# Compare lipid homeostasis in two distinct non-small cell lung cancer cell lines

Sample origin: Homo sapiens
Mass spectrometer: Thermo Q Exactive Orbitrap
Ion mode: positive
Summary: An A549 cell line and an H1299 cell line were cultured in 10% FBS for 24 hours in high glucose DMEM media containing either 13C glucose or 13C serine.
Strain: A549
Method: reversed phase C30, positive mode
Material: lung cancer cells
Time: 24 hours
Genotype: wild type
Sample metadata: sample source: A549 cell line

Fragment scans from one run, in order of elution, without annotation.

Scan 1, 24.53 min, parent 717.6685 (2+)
105.070,1000 / 122.096,218
372.326,272 / 382.311,231
384.326,868 / 385.329,266
386.342,283 / 387.345,373
401.351,326 / 417.348,320

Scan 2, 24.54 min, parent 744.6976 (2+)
59.061,97 / 60.081,181
105.070,513 / 117.070,85
131.085,164 / 355.301,112
384.326,776 / 386.341,1000
401.352,358 / 403.367,255

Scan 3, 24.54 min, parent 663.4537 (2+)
100.112,396 / 117.139,114
364.359,162 / 381.384,658
383.141,231 / 439.202,512
495.266,1000 / 551.327,366
607.389,113 / 645.626,270

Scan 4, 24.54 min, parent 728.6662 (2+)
105.070,375 / 117.070,63
131.086,161 / 145.101,76
355.300,137 / 382.386,73
384.326,1000 / 386.342,327
401.352,493 / 665.595,106

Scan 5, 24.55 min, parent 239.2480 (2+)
89.060,32 / 98.150,7
116.968,36 / 118.976,7
132.435,9 / 157.170,85
179.307,9 / 197.041,16
203.143,8 / 239.248,1000

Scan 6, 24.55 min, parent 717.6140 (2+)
105.070,966 / 372.326,264
382.311,259 / 384.326,1000
385.328,275 / 386.341,341
387.345,467 / 399.337,255
401.353,382 / 417.347,295

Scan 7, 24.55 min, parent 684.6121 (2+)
100.112,211 / 105.070,569
117.070,223 / 131.085,302
382.386,351 / 383.390,369
384.325,783 / 385.329,1000
402.356,345 / 648.638,564

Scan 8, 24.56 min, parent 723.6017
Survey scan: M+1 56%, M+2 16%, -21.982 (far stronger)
59.049,60 / 59.061,30
195.038,28 / 230.830,24
249.003,24 / 301.083,26
451.499,28 / 640.392,28
656.382,28 / 723.600,1000

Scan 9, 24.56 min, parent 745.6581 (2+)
105.070,477 / 117.070,163
384.325,1000 / 385.329,346
386.341,498 / 387.345,489
401.353,671 / 402.355,156
404.369,139 / 665.596,150

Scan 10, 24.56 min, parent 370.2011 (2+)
84.081,83 / 86.060,27
107.049,35 / 133.065,23
198.186,37 / 199.189,24
325.328,61 / 328.154,89
352.191,46 / 370.201,1000

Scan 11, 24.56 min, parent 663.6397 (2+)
100.112,420 / 117.138,77
364.358,190 / 381.383,753
383.139,205 / 439.202,549
495.266,1000 / 551.327,407
607.392,80 / 645.627,232

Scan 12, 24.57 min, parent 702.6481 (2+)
105.070,360 / 117.070,170
131.085,238 / 356.302,124
358.309,125 / 384.325,773
385.329,1000 / 401.352,354
402.355,470 / 666.603,118

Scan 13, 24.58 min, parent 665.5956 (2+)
83.085,43 / 100.112,1000
105.070,31 / 117.138,218
364.357,219 / 366.373,235
381.383,990 / 383.399,996
384.325,54 / 647.644,693

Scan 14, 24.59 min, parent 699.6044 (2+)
105.070,723 / 117.070,141
122.096,144 / 131.085,237
382.312,321 / 384.326,1000
399.337,320 / 400.361,232
401.352,328 / 417.347,171

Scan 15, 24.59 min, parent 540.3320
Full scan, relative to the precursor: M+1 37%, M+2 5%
50.944,786 / 52.488,904
53.712,761 / 58.506,710
65.215,947 / 78.126,895
79.175,1000 / 174.442,886
221.538,976

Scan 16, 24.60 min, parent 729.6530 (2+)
105.070,530 / 117.070,232
131.086,271 / 145.101,159
384.325,1000 / 385.328,271
386.341,334 / 401.352,503
412.357,675 / 429.384,323

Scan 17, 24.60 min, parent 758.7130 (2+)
58.065,92 / 74.096,1000
105.070,450 / 117.070,96
131.086,125 / 384.325,626
386.340,140 / 401.353,232
414.372,676 / 431.399,159

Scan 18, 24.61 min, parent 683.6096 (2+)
100.112,580 / 105.070,325
131.085,210 / 365.360,213
381.383,381 / 382.387,826
383.390,550 / 384.326,1000
401.352,308 / 647.635,865

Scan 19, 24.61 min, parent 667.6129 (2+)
100.112,577 / 105.070,1000
131.086,223 / 382.386,339
383.393,394 / 384.327,435
384.401,312 / 385.407,225
386.341,992 / 649.651,427

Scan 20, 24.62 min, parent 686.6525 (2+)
105.070,948 / 106.073,186
117.070,146 / 131.086,160
384.325,348 / 385.329,507
386.341,851 / 387.345,1000
402.355,152 / 404.370,128

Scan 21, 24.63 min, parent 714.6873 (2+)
105.070,611 / 106.073,51
122.096,75 / 131.086,58
384.325,120 / 385.330,102
386.341,1000 / 403.368,140
414.372,198 / 415.374,219

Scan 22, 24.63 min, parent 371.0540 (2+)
71.085,45 / 101.060,116
111.044,103 / 116.968,469
118.983,38 / 129.054,189
147.065,82 / 195.036,1000
268.950,66 / 310.996,41

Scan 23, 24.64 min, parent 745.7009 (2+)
60.081,132 / 105.070,435
131.086,143 / 355.298,139
384.325,1000 / 385.329,306
386.341,379 / 387.344,490
401.353,629 / 402.354,186

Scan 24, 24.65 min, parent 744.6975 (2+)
59.061,93 / 60.081,161
105.070,475 / 131.085,128
355.299,119 / 384.326,750
386.341,1000 / 401.352,391
403.368,226 / 667.611,96

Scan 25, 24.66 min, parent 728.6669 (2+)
105.070,434 / 117.070,94
131.085,210 / 145.101,75
355.298,125 / 384.326,1000
386.341,355 / 401.352,541
403.367,80 / 665.595,105

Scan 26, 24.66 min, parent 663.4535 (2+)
100.112,366 / 117.139,78
364.357,234 / 381.384,642
383.140,166 / 439.202,575
495.266,1000 / 551.329,370
607.389,139 / 645.629,240

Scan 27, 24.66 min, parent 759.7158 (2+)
58.065,91 / 59.061,1000
74.096,751 / 97.076,90
105.070,245 / 384.323,252
385.329,225 / 402.356,162
414.372,185 / 415.375,293

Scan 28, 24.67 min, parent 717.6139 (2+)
105.070,1000 / 131.085,210
372.325,230 / 382.310,199
384.325,859 / 385.327,252
386.341,381 / 387.345,414
401.352,386 / 417.346,313

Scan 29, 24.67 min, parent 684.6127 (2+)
100.112,395 / 105.070,569
131.085,380 / 382.386,382
383.389,360 / 384.325,775
385.328,1000 / 401.352,274
402.355,310 / 648.636,436

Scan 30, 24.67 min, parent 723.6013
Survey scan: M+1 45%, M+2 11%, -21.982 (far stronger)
59.049,34 / 59.061,47
60.082,18 / 145.163,22
723.599,1000

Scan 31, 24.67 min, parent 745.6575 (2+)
105.070,463 / 117.070,157
131.085,207 / 384.325,1000
385.328,341 / 386.342,401
387.344,415 / 401.353,574
402.355,149 / 665.591,153

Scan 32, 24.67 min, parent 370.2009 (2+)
84.081,66 / 86.060,34
107.049,36 / 126.091,27
198.186,28 / 199.188,38
325.329,90 / 328.154,117
352.191,37 / 370.201,1000

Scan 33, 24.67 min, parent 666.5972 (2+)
100.112,1000 / 101.115,168
117.138,220 / 365.360,154
367.375,161 / 381.383,513
382.386,689 / 383.399,512
384.402,664 / 648.647,854

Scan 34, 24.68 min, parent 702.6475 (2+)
105.070,348 / 117.070,198
131.085,205 / 356.303,154
358.310,150 / 384.326,806
385.329,1000 / 401.352,364
402.355,484 / 666.601,137

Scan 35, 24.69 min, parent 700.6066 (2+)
105.070,1000 / 117.070,198
131.086,322 / 143.016,235
383.313,231 / 384.327,628
385.329,441 / 386.341,715
401.355,281 / 402.357,175

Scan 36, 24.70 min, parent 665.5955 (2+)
55.054,22 / 83.085,53
100.112,1000 / 117.138,239
364.357,271 / 366.373,256
381.383,947 / 383.399,947
384.326,50 / 647.644,646

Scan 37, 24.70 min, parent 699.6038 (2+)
105.070,821 / 117.070,169
122.096,208 / 131.085,271
382.309,417 / 384.325,1000
399.336,334 / 400.363,268
401.353,392 / 417.345,251

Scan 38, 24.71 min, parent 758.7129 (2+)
58.065,85 / 74.096,1000
105.070,378 / 117.070,109
131.085,118 / 384.326,704
386.342,200 / 401.353,354
414.372,760 / 431.400,161

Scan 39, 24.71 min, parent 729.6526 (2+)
105.070,629 / 117.070,261
131.085,350 / 355.299,216
384.325,1000 / 385.329,267
386.342,385 / 401.352,558
412.357,729 / 429.383,337

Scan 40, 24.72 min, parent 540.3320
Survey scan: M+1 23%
57.070,1000 / 59.049,810
98.998,883 / 106.108,900
106.996,820 / 121.160,999
161.915,805 / 274.934,899
280.945,838

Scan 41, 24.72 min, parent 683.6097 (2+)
100.112,585 / 105.070,360
117.070,184 / 131.086,263
381.384,405 / 382.387,897
383.390,591 / 384.326,1000
401.352,317 / 647.635,974

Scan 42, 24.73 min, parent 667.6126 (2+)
100.112,535 / 105.070,907
131.085,174 / 382.387,352
383.391,288 / 384.326,465
384.401,325 / 385.405,194
386.341,1000 / 649.651,517

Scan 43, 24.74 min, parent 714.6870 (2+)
105.070,537 / 106.073,55
122.096,75 / 384.326,146
385.329,89 / 386.341,1000
387.344,57 / 403.368,151
414.373,164 / 415.377,213

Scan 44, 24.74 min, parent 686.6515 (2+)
105.070,835 / 106.073,158
117.070,126 / 131.085,161
384.325,387 / 385.329,501
386.341,859 / 387.345,1000
402.356,165 / 404.372,133

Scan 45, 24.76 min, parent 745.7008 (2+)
105.070,457 / 117.070,128
131.085,149 / 384.326,1000
385.329,300 / 386.340,345
387.345,425 / 401.352,647
402.354,189 / 665.599,159

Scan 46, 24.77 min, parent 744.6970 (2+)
59.061,105 / 60.081,123
105.070,478 / 117.070,98
131.085,135 / 355.299,123
384.326,753 / 386.341,1000
401.352,357 / 403.368,227

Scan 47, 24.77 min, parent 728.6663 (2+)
91.992,66 / 105.070,450
117.070,101 / 131.085,137
355.299,162 / 384.326,1000
386.342,379 / 401.352,501
647.622,78 / 665.597,87

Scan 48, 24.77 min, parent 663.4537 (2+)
57.070,75 / 100.112,387
364.357,135 / 381.383,647
383.138,200 / 439.203,544
495.264,1000 / 551.327,439
607.391,90 / 645.630,253

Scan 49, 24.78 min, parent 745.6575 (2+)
60.081,127 / 105.070,487
131.086,137 / 384.326,1000
385.329,352 / 386.341,376
387.345,381 / 401.353,588
402.355,202 / 665.599,188

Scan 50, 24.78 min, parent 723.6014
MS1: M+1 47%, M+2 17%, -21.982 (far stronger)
59.049,15 / 59.061,38
77.082,15 / 78.059,21
90.080,16 / 251.082,19
289.024,19 / 553.448,20
723.600,1000

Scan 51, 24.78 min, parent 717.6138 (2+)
105.070,1000 / 131.085,224
372.324,304 / 384.325,989
385.328,244 / 386.341,341
387.344,419 / 399.338,229
401.353,442 / 417.346,253

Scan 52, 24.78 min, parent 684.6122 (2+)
100.112,303 / 105.070,542
117.070,241 / 131.086,249
382.387,345 / 383.391,345
384.326,723 / 385.329,1000
402.356,323 / 648.638,492

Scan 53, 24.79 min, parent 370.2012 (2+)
84.081,84 / 86.060,45
133.065,23 / 161.133,21
198.185,31 / 199.189,37
325.328,74 / 328.153,68
352.191,36 / 370.201,1000

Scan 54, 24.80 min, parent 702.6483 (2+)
105.070,372 / 117.070,174
131.085,212 / 355.298,129
356.302,137 / 358.310,145
384.326,750 / 385.329,1000
401.352,336 / 402.355,402

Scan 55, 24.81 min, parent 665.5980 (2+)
55.054,26 / 83.085,52
100.112,940 / 117.138,174
364.357,238 / 366.372,246
381.383,1000 / 383.399,945
384.325,45 / 647.644,693

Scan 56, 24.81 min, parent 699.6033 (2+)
105.070,855 / 122.097,179
131.085,253 / 355.300,154
382.310,341 / 384.325,1000
399.336,203 / 400.357,182
401.353,488 / 417.347,207

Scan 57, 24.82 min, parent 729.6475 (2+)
105.070,562 / 117.070,240
131.085,344 / 355.297,188
384.326,1000 / 385.328,192
386.341,343 / 401.352,500
412.357,641 / 429.384,234

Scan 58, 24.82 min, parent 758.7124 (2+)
58.065,104 / 74.096,1000
91.991,88 / 105.070,386
131.086,122 / 384.326,646
386.341,147 / 401.353,330
414.372,671 / 431.401,139

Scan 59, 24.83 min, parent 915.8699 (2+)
69.070,377 / 81.070,426
83.085,286 / 95.085,409
97.101,360 / 109.101,282
265.251,244 / 606.544,348
614.574,248 / 616.588,1000

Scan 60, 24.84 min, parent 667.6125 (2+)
100.112,516 / 105.070,938
117.070,169 / 382.386,321
383.393,384 / 384.326,443
384.400,285 / 385.405,265
386.341,1000 / 649.651,493

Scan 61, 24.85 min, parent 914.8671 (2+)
69.070,245 / 81.070,314
83.086,351 / 95.086,392
97.101,219 / 109.101,257
135.117,375 / 215.321,222
606.547,303 / 615.586,1000

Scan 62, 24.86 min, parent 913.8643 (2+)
67.054,281 / 69.070,326
81.070,295 / 83.085,414
95.085,332 / 109.101,214
265.251,203 / 612.565,268
614.579,1000 / 873.895,195

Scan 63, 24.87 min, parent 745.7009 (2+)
105.070,410 / 117.070,134
131.086,169 / 355.298,119
384.325,1000 / 385.329,284
386.341,383 / 387.345,409
401.352,481 / 665.597,103

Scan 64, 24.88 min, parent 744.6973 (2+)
59.060,96 / 60.081,195
105.070,490 / 131.085,102
355.297,110 / 384.325,818
386.341,1000 / 401.352,390
403.368,292 / 667.616,125

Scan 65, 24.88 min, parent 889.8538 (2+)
67.054,370 / 71.085,405
81.070,356 / 83.085,406
95.086,524 / 109.101,414
588.558,726 / 590.571,1000
608.557,540 / 616.588,336

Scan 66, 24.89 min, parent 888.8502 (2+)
69.070,366 / 71.086,335
81.070,426 / 83.085,409
95.085,529 / 109.101,323
587.549,1000 / 588.558,367
589.567,918 / 615.582,361

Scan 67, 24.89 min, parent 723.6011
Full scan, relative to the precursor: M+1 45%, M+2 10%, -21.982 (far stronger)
59.049,27 / 59.061,21
91.998,30 / 125.931,14
256.235,17 / 268.823,19
352.694,17 / 723.600,1000

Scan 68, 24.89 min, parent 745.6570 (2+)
105.070,435 / 131.086,155
384.326,1000 / 385.329,391
386.341,427 / 387.344,461
401.353,571 / 402.355,134
404.370,140 / 665.596,178

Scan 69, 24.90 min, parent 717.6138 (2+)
105.070,1000 / 131.085,236
372.325,244 / 382.311,228
384.326,939 / 385.329,311
386.342,329 / 387.345,416
401.352,456 / 417.348,305

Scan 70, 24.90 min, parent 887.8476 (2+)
81.070,471 / 83.085,491
95.085,571 / 97.101,507
109.101,329 / 580.527,350
586.551,856 / 588.563,1000
608.557,559 / 614.577,449

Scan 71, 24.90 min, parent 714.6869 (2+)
105.070,657 / 122.097,98
131.086,57 / 384.325,129
385.329,127 / 386.341,1000
401.352,53 / 403.370,176
414.371,173 / 415.375,210

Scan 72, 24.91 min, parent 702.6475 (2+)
105.070,390 / 117.070,209
131.085,276 / 355.299,127
356.302,143 / 358.309,133
384.326,833 / 385.329,1000
401.352,368 / 402.355,435

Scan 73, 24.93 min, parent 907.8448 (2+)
67.054,217 / 69.070,286
71.085,275 / 81.070,610
83.085,304 / 95.085,511
97.101,334 / 109.101,315
606.540,539 / 608.558,1000

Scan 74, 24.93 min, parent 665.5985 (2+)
55.054,24 / 83.085,49
100.112,911 / 117.138,200
364.356,203 / 366.373,209
381.383,1000 / 383.399,888
384.325,33 / 647.644,632

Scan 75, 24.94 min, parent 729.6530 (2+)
105.070,626 / 117.070,288
131.086,277 / 355.299,134
384.326,1000 / 385.330,159
386.341,367 / 401.352,431
412.357,650 / 429.383,283

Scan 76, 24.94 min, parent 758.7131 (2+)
74.096,1000 / 91.998,79
105.070,359 / 117.069,112
355.298,78 / 384.325,584
386.342,177 / 401.352,264
414.373,656 / 431.400,153

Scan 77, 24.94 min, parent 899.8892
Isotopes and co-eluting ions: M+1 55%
71.085,368 / 73.092,378
74.096,307 / 83.086,388
95.086,378 / 237.837,348
590.565,654 / 600.602,1000
603.035,406

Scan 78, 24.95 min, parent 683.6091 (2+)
100.112,651 / 105.070,362
131.085,257 / 365.360,226
381.383,384 / 382.387,916
383.390,658 / 384.326,1000
401.351,327 / 647.635,867

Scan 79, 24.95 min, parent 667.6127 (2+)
100.112,563 / 105.070,918
131.085,181 / 382.386,345
383.392,271 / 384.326,452
384.401,297 / 385.407,208
386.341,1000 / 649.651,481

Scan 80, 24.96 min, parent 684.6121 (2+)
100.112,334 / 105.070,622
131.085,271 / 382.386,327
383.389,338 / 384.326,821
385.329,1000 / 401.353,269
402.355,319 / 648.641,467

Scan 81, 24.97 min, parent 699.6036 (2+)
105.070,669 / 122.096,206
131.085,287 / 355.298,180
382.311,341 / 384.326,1000
399.335,292 / 400.358,205
401.352,428 / 417.343,228

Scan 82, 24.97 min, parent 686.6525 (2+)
105.070,867 / 106.073,166
117.070,118 / 131.085,163
384.325,348 / 385.329,504
386.341,828 / 387.345,1000
402.356,152 / 404.371,170

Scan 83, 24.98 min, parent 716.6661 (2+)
105.070,533 / 131.085,124
355.299,111 / 358.310,193
384.325,690 / 386.341,1000
387.346,88 / 401.352,327
403.369,243 / 667.607,78

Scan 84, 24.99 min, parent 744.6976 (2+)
60.081,152 / 105.070,498
122.096,110 / 131.085,114
355.299,131 / 384.326,702
386.341,1000 / 401.352,372
403.369,288 / 667.609,98

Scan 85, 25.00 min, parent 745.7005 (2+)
105.070,470 / 117.070,159
131.085,150 / 384.326,1000
385.329,300 / 386.341,373
387.345,363 / 401.353,585
404.370,148 / 665.598,188

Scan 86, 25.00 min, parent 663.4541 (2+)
100.112,426 / 117.138,69
364.356,167 / 381.384,669
383.141,213 / 439.204,534
495.266,1000 / 551.330,371
607.389,95 / 645.628,248

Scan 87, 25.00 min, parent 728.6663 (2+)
105.070,365 / 117.070,109
131.085,173 / 355.298,114
367.299,92 / 384.325,1000
386.342,332 / 401.352,394
647.630,86 / 665.596,89

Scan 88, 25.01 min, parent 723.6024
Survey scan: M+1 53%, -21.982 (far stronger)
59.049,20 / 59.061,21
173.202,17 / 198.930,21
243.775,19 / 249.098,19
723.600,1000

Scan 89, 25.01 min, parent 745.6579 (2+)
105.070,404 / 131.085,156
384.326,1000 / 385.330,371
386.341,390 / 387.345,426
401.353,580 / 402.356,181
404.372,145 / 665.596,216

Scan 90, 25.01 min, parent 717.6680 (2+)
105.070,1000 / 122.096,218
131.085,254 / 372.326,298
384.326,942 / 386.340,301
387.344,401 / 399.337,211
401.352,354 / 417.348,249

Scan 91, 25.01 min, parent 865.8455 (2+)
71.085,456 / 81.070,382
85.101,391 / 95.085,437
121.078,232 / 123.117,254
564.547,938 / 582.540,236
592.579,1000 / 651.926,248

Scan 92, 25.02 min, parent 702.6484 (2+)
105.070,377 / 117.070,168
131.085,233 / 355.299,117
356.302,134 / 358.310,161
384.326,780 / 385.329,1000
401.352,370 / 402.356,430

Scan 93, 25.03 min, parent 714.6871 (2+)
105.070,650 / 117.070,52
122.096,73 / 131.086,57
384.325,182 / 385.328,113
386.341,1000 / 403.369,176
414.373,242 / 415.375,232

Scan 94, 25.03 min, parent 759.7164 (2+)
59.061,1000 / 74.096,624
105.070,258 / 384.324,191
385.329,171 / 401.352,88
402.356,110 / 414.371,192
415.378,247 / 431.399,104

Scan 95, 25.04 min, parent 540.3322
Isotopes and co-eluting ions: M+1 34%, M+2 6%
126.904,801 / 133.065,1000
235.123,757 / 319.806,889
394.357,793 / 433.071,782

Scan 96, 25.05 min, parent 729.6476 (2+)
105.070,547 / 117.070,257
131.085,304 / 384.325,1000
385.328,247 / 386.341,431
401.352,473 / 402.354,124
412.357,635 / 429.384,222

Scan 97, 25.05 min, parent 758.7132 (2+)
74.096,1000 / 105.070,398
117.070,87 / 131.085,90
384.326,597 / 386.341,136
401.353,287 / 412.360,88
414.373,671 / 431.399,144

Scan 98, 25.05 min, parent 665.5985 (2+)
83.085,58 / 100.112,947
105.070,25 / 117.138,189
364.357,240 / 366.372,209
381.383,1000 / 383.399,979
384.324,44 / 647.644,687

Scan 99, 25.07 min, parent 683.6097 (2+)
100.112,605 / 105.070,326
131.085,194 / 365.359,209
381.383,387 / 382.386,850
383.390,528 / 384.326,1000
401.352,344 / 647.635,796

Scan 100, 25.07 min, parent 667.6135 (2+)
100.112,476 / 105.070,753
131.085,167 / 382.386,316
383.393,314 / 384.326,516
384.402,331 / 385.405,193
386.341,1000 / 649.650,417
